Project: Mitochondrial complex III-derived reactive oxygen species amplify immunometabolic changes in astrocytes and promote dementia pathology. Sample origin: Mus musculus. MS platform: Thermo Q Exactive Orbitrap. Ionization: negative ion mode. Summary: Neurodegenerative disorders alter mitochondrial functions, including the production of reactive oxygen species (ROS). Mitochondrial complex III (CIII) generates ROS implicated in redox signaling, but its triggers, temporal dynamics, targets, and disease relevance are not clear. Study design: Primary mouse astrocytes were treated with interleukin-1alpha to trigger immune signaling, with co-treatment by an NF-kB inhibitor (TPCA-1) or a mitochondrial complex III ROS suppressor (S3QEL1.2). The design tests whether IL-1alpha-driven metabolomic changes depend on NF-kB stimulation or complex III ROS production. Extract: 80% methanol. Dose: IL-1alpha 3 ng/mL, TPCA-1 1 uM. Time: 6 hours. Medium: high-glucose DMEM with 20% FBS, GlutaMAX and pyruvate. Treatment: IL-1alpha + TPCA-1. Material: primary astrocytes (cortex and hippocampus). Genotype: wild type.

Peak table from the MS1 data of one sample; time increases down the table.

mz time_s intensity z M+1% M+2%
129.092 673 4.4e4 - - -
228.099 673 4.2e4 - - -
521.132 673 3.9e4 - - -
115.051 673 3.9e4 - - -
101.035 673 3.7e4 - - -
128.072 673 3.4e4 - - -
136.048 673 3.4e4 - - -
304.061 674 1.1e5 - - -
149.024 674 5.0e4 - - -
112.052 674 4.9e4 - - -
401.130 674 4.7e4 - - -
153.067 674 3.4e4 - - -
142.026 674 3.1e4 - - -
76.521 676 3.2e5 - - -
164.071 676 1.5e5 - - -
115.015 676 8.5e4 - - -
158.910 676 8.3e4 - - -
354.053 676 6.8e4 - - -
587.119 676 5.9e4 - - -
135.050 676 3.6e4 - - -
150.019 676 3.3e4 - - -
818.207 677 1.5e5 1 31 -
548.095 677 1.4e5 1 32 -
555.116 677 1.3e5 - - -
395.123 677 1.2e5 - - -
388.066 677 1.1e5 - - -
157.087 677 1.0e5 - - -
155.046 677 9.4e4 - - -
177.034 677 7.4e4 - - -
224.068 677 6.3e4 - - -
386.002 677 5.6e4 - - -
202.029 677 5.2e4 - - -
87.055 677 4.0e4 - - -
217.003 677 3.5e4 - - -
305.935 678 1.2e5 - - -
329.061 678 1.1e5 - - -
230.022 678 9.6e4 - - -
631.177 678 4.8e4 - - -
942.221 678 4.7e4 - - -
920.243 678 4.4e4 - - -
386.016 678 4.4e4 - - -
149.994 678 4.1e4 - - -
103.004 678 3.0e4 - - -
82.954 679 3.3e5 - - -
241.012 679 2.6e5 - - -
406.001 679 1.4e5 1 28 -
657.122 679 6.7e4 - - -
388.000 679 6.6e4 - - -
794.263 679 5.5e4 - - -
330.053 679 5.3e4 - - -
378.098 679 5.1e4 - - -
487.181 679 4.7e4 - - -
169.025 679 3.7e4 - - -
236.992 679 3.7e4 - - -
611.198 680 2.5e5 1 26 -
404.052 680 2.4e5 1 29 -
123.056 680 9.4e4 - - -
277.050 680 7.4e4 - - -
260.088 680 6.9e4 - - -
651.115 680 5.1e4 - - -
366.043 680 3.7e4 - - -
155.021 680 3.3e4 - - -
117.075 680 3.3e4 - - -
173.056 680 3.3e4 - - -
267.065 682 2.7e5 - - -
83.025 682 1.7e5 - - -
123.020 682 1.3e5 - - -
157.123 682 1.3e5 - - -
633.181 682 9.8e4 - - -
335.074 682 9.2e4 - - -
327.076 682 6.2e4 - - -
156.998 682 5.9e4 - - -
637.137 682 5.0e4 - - -
203.992 682 4.0e4 - - -
230.013 682 3.7e4 - - -
180.066 682 3.6e4 - - -
267.072 683 1.6e5 - - -
326.097 683 1.2e5 - - -
554.176 683 9.3e4 - - -
344.032 683 8.1e4 - - -
576.159 683 5.3e4 - - -
295.093 683 5.2e4 - - -
377.001 683 4.8e4 - - -
119.025 683 4.3e4 - - -
139.007 683 4.3e4 - - -
179.035 683 4.2e4 - - -
470.129 683 3.4e4 - - -
128.028 683 2.4e4 - - -
75.009 684 3.9e5 - - -
431.091 684 3.0e5 1 18 -
305.099 684 1.2e5 - - -
475.113 684 1.0e5 - - -
341.109 684 5.7e4 - - -
263.088 684 5.3e4 - - -
79.955 684 5.1e4 - - -
176.035 684 3.9e4 - - -
430.159 684 3.5e4 - - -
382.550 685 3.9e5 2 33 -
245.971 685 2.9e5 - - -
329.111 685 2.5e5 - - -
475.097 685 1.2e5 - - -
269.076 685 8.7e4 - - -
611.160 685 5.8e4 - - -
413.080 685 5.2e4 - - -
416.128 685 5.0e4 - - -
600.133 685 4.7e4 - - -
248.090 685 2.7e4 - - -
591.182 686 2.8e5 1 23 -
202.072 686 1.5e5 - - -
193.035 686 1.5e5 - - -
601.129 686 1.4e5 1 29 -
153.030 686 1.1e5 - - -
206.001 686 9.4e4 - - -
426.035 686 8.8e4 - - -
334.071 686 8.6e4 - - -
322.071 686 8.5e4 - - -
211.001 686 6.9e4 - - -
776.208 686 6.1e4 - - -
167.046 686 6.0e4 - - -
227.960 686 5.0e4 - - -
280.103 687 3.2e5 1 15 -
315.068 687 3.1e5 1 17 -
168.027 687 3.0e5 - - -
183.970 687 2.6e5 - - -
534.160 687 1.9e5 1 24 -
228.036 687 1.6e5 - - -
228.049 687 1.5e5 - - -
293.098 687 1.1e5 - - -
94.981 687 1.1e5 - - -
766.107 687 1.1e5 - - -
503.112 687 9.2e4 - - -
337.050 687 9.0e4 - - -
331.055 687 8.5e4 - - -
250.019 687 8.0e4 - - -
488.161 687 6.9e4 - - -
128.030 687 6.8e4 - - -
317.057 687 5.1e4 - - -
154.999 687 2.8e4 - - -
204.004 689 3.0e5 - - -
615.126 689 2.7e5 1 23 -
244.022 689 2.7e5 - - -
337.063 689 1.7e5 - - -
100.004 689 1.4e5 - - -
201.981 689 1.1e5 - - -
427.156 689 1.1e5 - - -
363.097 689 1.0e5 - - -
497.094 689 8.2e4 - - -
441.099 690 2.7e5 - - -
595.166 690 2.4e5 1 26 -
146.092 690 1.9e5 - - -
469.126 690 1.8e5 - - -
455.082 690 1.1e5 - - -
450.172 690 1.1e5 - - -
147.020 690 7.4e4 - - -
440.102 690 7.3e4 - - -
239.140 690 6.9e4 - - -
138.031 690 6.8e4 - - -
389.037 690 6.6e4 - - -
173.045 690 6.5e4 - - -
135.031 690 6.3e4 - - -
114.936 690 5.5e4 - - -
233.154 690 5.0e4 - - -
131.071 690 4.7e4 - - -
364.037 691 3.2e5 - - -
79.956 691 1.5e5 - - -
145.998 691 1.4e5 - - -
160.053 691 1.4e5 - - -
268.049 691 1.0e5 - - -
384.037 691 9.9e4 - - -
628.175 691 7.8e4 - - -
477.076 691 7.6e4 - - -
257.176 691 7.6e4 - - -
106.041 691 4.8e4 - - -
468.011 692 1.7e5 - - -
71.517 692 1.4e5 - - -
152.002 692 1.3e5 - - -
368.063 692 1.1e5 - - -
609.182 692 1.1e5 - - -
283.264 692 1.0e5 - - -
146.034 692 8.7e4 - - -
637.107 692 6.8e4 - - -
115.076 692 6.0e4 - - -
223.025 692 4.9e4 - - -
128.039 692 4.7e4 - - -
611.083 692 4.2e4 - - -
214.072 693 2.3e5 - - -
344.018 693 2.3e5 - - -
229.083 693 2.1e5 - - -
329.084 693 1.8e5 1 29 -
351.078 693 1.4e5 - - -
220.028 693 1.3e5 - - -
320.011 693 1.1e5 - - -
161.058 693 1.0e5 - - -
243.044 693 1.0e5 - - -
346.015 693 8.7e4 - - -
286.086 693 7.4e4 - - -
538.002 693 5.0e4 - - -
412.145 693 4.9e4 - - -
121.041 693 4.6e4 - - -
329.096 695 3.7e5 - - -
